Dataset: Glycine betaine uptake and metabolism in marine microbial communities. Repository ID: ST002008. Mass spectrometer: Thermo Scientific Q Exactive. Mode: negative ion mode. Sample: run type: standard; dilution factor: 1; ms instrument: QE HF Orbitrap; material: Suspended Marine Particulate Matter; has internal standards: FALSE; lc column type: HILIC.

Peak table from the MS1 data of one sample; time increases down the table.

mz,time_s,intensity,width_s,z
265.9104,914,1.0e5,5,-
141.0005,914,9.0e4,8,-
92.0242,917,5.9e5,7,-
101.0233,917,1.3e5,48,-
103.0025,917,1.2e5,13,-
85.0283,917,9.3e4,10,-
60.9814,918,8.9e5,8,-
227.8532,918,2.1e5,22,-
158.9926,918,1.2e5,5,-
129.0912,919,1.3e5,19,-
213.0727,920,1.5e5,17,-
105.9348,922,1.2e5,24,-
116.9334,922,8.9e4,17,-
131.0353,924,6.2e5,9,-
61.0270,926,3.0e5,43,-
304.9206,927,1.5e5,21,-
171.1383,928,1.0e5,7,-
101.0344,928,8.5e4,5,-
213.0726,929,1.5e5,8,-
189.0775,930,3.8e5,5,-
108.0192,930,3.2e5,17,-
108.0556,930,1.2e5,18,-
100.0392,930,1.0e5,9,-
129.0911,930,1.7e5,5,-
102.0549,931,1.2e5,11,-
92.0242,932,9.0e5,8,-
82.0286,932,6.9e5,8,-
82.0398,932,5.4e5,12,-
95.0239,932,3.9e5,8,-
97.0396,932,3.7e5,5,-
99.0188,932,3.3e5,15,-
84.0079,932,2.2e5,43,-
265.9105,932,1.4e5,8,-
120.0192,932,9.9e4,6,-
60.9743,933,1.8e5,19,-
61.0367,933,1.3e5,8,-
134.9809,933,1.0e5,6,-
141.0005,933,9.6e4,14,-
237.1242,934,1.0e5,9,-
209.0088,935,7.8e5,8,-
120.0556,937,8.8e5,5,-
163.0617,937,8.2e5,5,-
92.0242,937,8.2e5,6,-
90.0086,937,7.6e5,5,-
134.0350,937,7.2e5,5,-
150.0664,937,5.6e5,8,-
123.0553,937,5.1e5,12,-
93.0082,937,5.0e5,13,-
82.0399,937,4.7e5,6,-
124.0505,937,4.6e5,6,-
95.0239,937,4.4e5,5,-
149.0460,937,4.4e5,13,-
81.0446,937,4.4e5,5,-
189.0775,937,4.3e5,5,-
165.0185,937,4.3e5,10,-
144.0558,937,4.0e5,8,-
187.0619,937,3.9e5,10,-
160.0508,937,3.6e5,13,-
61.0271,937,3.2e5,16,-
177.0775,937,3.0e5,15,-
146.0351,937,2.8e5,13,-
138.0663,937,2.8e5,8,-
111.0189,937,2.8e5,13,-
89.0133,937,2.5e5,12,-
137.0347,937,2.5e5,13,-
94.0286,937,2.2e5,9,-
96.0555,937,2.0e5,11,-
156.0559,937,1.9e5,12,-
174.0666,937,1.8e5,14,-
243.1001,937,1.6e5,12,-
103.0025,937,1.1e5,12,-
105.0447,938,9.0e5,12,-
130.0400,938,7.9e5,4,-
159.0668,938,7.0e5,9,-
157.0512,938,6.5e5,8,-
121.0509,938,6.4e5,5,-
175.0619,938,5.4e5,6,-
162.0665,938,5.1e5,9,-
147.0667,938,4.5e5,8,-
186.0779,938,4.4e5,8,-
146.0715,938,3.5e5,12,-
111.0553,938,2.8e5,7,-
173.0824,938,2.6e5,16,-
173.0462,938,2.4e5,18,-
225.0890,938,1.5e5,11,-
147.0303,938,1.3e5,8,-
196.0622,938,1.3e5,8,-
213.0886,939,2.4e5,8,-
161.0824,939,1.2e5,9,-
110.0430,939,1.2e5,10,-
61.0029,940,3.2e5,7,-
256.9110,941,1.4e5,8,-
133.0510,942,8.2e5,4,-
107.0433,942,5.9e5,13,-
133.0397,942,5.3e5,6,-
172.0622,942,4.9e5,10,-
216.0888,942,4.7e5,8,-
198.0780,942,4.6e5,11,-
202.0731,942,4.1e5,8,-
121.0397,942,3.9e5,13,-
228.0890,942,3.2e5,11,-
190.0729,942,3.2e5,8,-
119.0240,942,3.1e5,17,-
135.0554,942,2.3e5,12,-
101.0233,943,1.4e5,19,-
227.8487,944,2.2e5,20,-
61.9984,944,1.4e5,8,-
171.1383,944,1.3e5,28,-
135.9442,945,2.0e5,47,-
148.0508,946,8.4e5,4,-
92.0242,946,8.1e5,4,-
122.0349,946,6.9e5,4,-
136.0506,946,6.3e5,5,-
82.0399,946,5.9e5,4,-
134.0350,946,5.5e5,5,-
110.0348,946,4.4e5,8,-
100.0393,946,1.4e5,23,-
138.0187,946,1.3e5,7,-
140.0455,946,1.1e5,9,-
165.0773,947,1.1e5,12,-
60.9568,947,3.4e5,25,-
222.9147,948,1.2e5,6,-
60.9822,949,6.3e5,10,-
304.9207,949,1.2e5,8,-
157.0115,949,1.1e5,13,-
134.9809,950,9.3e4,12,-
157.0511,954,5.8e5,9,-
130.0401,954,5.2e5,4,-
138.0187,954,1.3e5,19,-
185.0826,954,1.2e5,8,-
133.9842,955,1.6e5,14,-
96.0080,955,1.1e5,9,-
60.8695,956,6.5e5,13,-
115.0390,956,1.4e5,27,-
61.0173,958,8.3e5,6,-
101.0345,958,1.0e5,9,-
145.0511,959,8.8e5,4,-
82.0286,959,5.1e5,7,-
131.0354,959,4.8e5,4,-
130.0400,959,4.0e5,6,-
150.0665,959,3.5e5,9,-
110.0348,959,2.9e5,14,-
93.0083,959,2.5e5,8,-
111.0553,959,2.3e5,11,-
65.9972,959,2.3e5,22,-
69.0082,959,1.1e5,7,-
68.0130,960,8.1e5,5,-
163.0618,960,6.6e5,5,-
123.0189,960,1.5e5,21,-
101.0233,960,1.1e5,5,-
227.8490,961,2.1e5,11,-
123.9010,961,1.6e5,60,-
134.9810,961,1.1e5,15,-
137.9396,961,9.3e4,10,-
61.0098,962,1.5e5,46,-
222.9147,962,1.2e5,8,-
129.0911,962,1.1e5,23,-
61.9981,963,1.9e5,5,-
188.9538,963,1.3e5,22,-
272.9246,964,1.0e5,15,-
130.0401,965,8.0e5,6,-
105.0447,965,7.3e5,4,-
134.0350,965,7.0e5,9,-
90.0086,965,6.9e5,8,-
133.0509,965,6.5e5,4,-
171.0669,965,6.2e5,4,-
118.0400,965,5.1e5,4,-
186.0780,965,4.8e5,4,-
93.0082,965,4.0e5,8,-
119.0241,965,3.3e5,8,-
60.9566,965,2.7e5,12,-
173.0825,965,2.7e5,19,-
304.9205,965,1.3e5,12,-
256.9110,966,1.1e5,9,-
118.0400,969,6.8e5,4,-
136.0506,969,6.7e5,18,-
122.0349,969,6.5e5,10,-
133.0509,969,5.7e5,7,-
137.0347,969,2.3e5,26,-
72.0079,969,1.6e5,27,-
108.0556,969,1.3e5,16,-
61.0269,970,3.4e5,31,-
129.0911,970,1.3e5,10,-
92.0242,971,5.5e5,10,-
107.0433,971,3.9e5,8,-
152.0458,971,1.9e5,7,-
101.0345,971,1.4e5,8,-
96.0079,971,1.1e5,8,-
61.0032,972,3.4e5,28,-
164.0821,972,9.2e4,10,-
66.0085,974,5.5e5,24,-
186.0780,976,3.4e5,16,-
144.0558,976,2.3e5,13,-
190.0729,976,2.0e5,18,-
60.9732,976,1.4e5,28,-
89.0232,976,1.3e5,8,-
164.0457,976,1.2e5,10,-
80.0105,977,1.4e5,7,-
105.9348,977,1.3e5,15,-
166.0616,977,1.2e5,8,-
